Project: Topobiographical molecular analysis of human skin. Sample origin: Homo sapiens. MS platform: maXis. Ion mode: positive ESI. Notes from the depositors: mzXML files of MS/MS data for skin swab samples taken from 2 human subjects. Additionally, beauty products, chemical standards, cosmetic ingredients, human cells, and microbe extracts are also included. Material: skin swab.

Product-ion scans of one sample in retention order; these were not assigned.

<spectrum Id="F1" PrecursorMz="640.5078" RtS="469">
<mz_array>133.088 311.294 312.298 623.470 624.476 640.499</mz_array>
<intensity_array>6 100 23 47 15 20</intensity_array>
</spectrum>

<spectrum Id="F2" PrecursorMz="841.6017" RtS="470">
<mz_array>133.085 145.086 171.138 172.142 177.113 189.115 199.171 200.179 227.200 228.203 233.137 277.160 315.214 327.258</mz_array>
<intensity_array>8 7 61 12 9 10 10 5 100 22 6 6 5 5</intensity_array>
</spectrum>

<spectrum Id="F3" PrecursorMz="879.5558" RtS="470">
<mz_array>227.206 239.146 283.259 309.278 312.302 477.307 547.196 669.393 687.981 688.489 823.197 860.569 877.702 879.544</mz_array>
<intensity_array>4 4 4 9 7 4 4 5 5 4 5 4 4 100</intensity_array>
</spectrum>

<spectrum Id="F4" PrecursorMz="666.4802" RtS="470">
<mz_array>133.087 309.280 311.294 312.298 657.973 666.472</mz_array>
<intensity_array>9 4 100 21 5 87</intensity_array>
</spectrum>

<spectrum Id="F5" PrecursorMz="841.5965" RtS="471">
<mz_array>171.137 172.143 177.113 199.168 227.201 228.201 233.137 311.294 359.287 459.328 646.935 649.425 837.522 841.586</mz_array>
<intensity_array>63 12 10 8 100 26 7 10 6 6 13 8 11 27</intensity_array>
</spectrum>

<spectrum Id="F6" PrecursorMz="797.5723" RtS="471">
<mz_array>145.083 171.137 172.142 199.169 215.130 227.199 228.202 303.214 311.298 359.279 411.213 412.212 794.497 795.575</mz_array>
<intensity_array>6 75 13 23 7 100 22 8 11 7 25 11 7 8</intensity_array>
</spectrum>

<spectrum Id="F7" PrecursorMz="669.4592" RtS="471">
<mz_array>102.067 133.085 177.114 311.295 312.298 313.300 666.471 666.974 667.492 669.454</mz_array>
<intensity_array>6 6 5 100 14 10 50 38 32 36</intensity_array>
</spectrum>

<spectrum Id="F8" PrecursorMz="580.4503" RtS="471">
<mz_array>143.107 171.139 199.168 200.174 201.177 224.995 227.196 311.295 312.300 337.311 386.344 396.242 412.215 580.445</mz_array>
<intensity_array>16 26 47 9 10 7 8 100 41 7 7 8 14 36</intensity_array>
</spectrum>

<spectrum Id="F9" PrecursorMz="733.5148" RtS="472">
<mz_array>221.140 283.173 309.276 311.298 312.297 313.307 449.237 712.529 713.527 714.531 729.555 730.558 731.491 733.508</mz_array>
<intensity_array>1 1 2 4 4 1 3 3 2 1 2 2 23 100</intensity_array>
</spectrum>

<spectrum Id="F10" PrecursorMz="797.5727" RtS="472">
<mz_array>133.085 171.138 172.140 177.114 189.112 227.200 228.205 233.137 315.211 411.218 797.564</mz_array>
<intensity_array>10 92 9 5 7 100 16 4 4 17 18</intensity_array>
</spectrum>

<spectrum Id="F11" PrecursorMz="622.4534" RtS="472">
<mz_array>133.086 311.295 312.299 613.931 614.433 614.930 622.445</mz_array>
<intensity_array>7 99 23 7 9 4 100</intensity_array>
</spectrum>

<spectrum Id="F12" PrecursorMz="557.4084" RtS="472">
<mz_array>133.086 145.081 147.090 171.138 231.122 255.237 257.263 313.297 346.039 411.212 517.235 533.336 539.429 557.401</mz_array>
<intensity_array>3 5 4 3 3 6 3 3 3 3 3 4 3 100</intensity_array>
</spectrum>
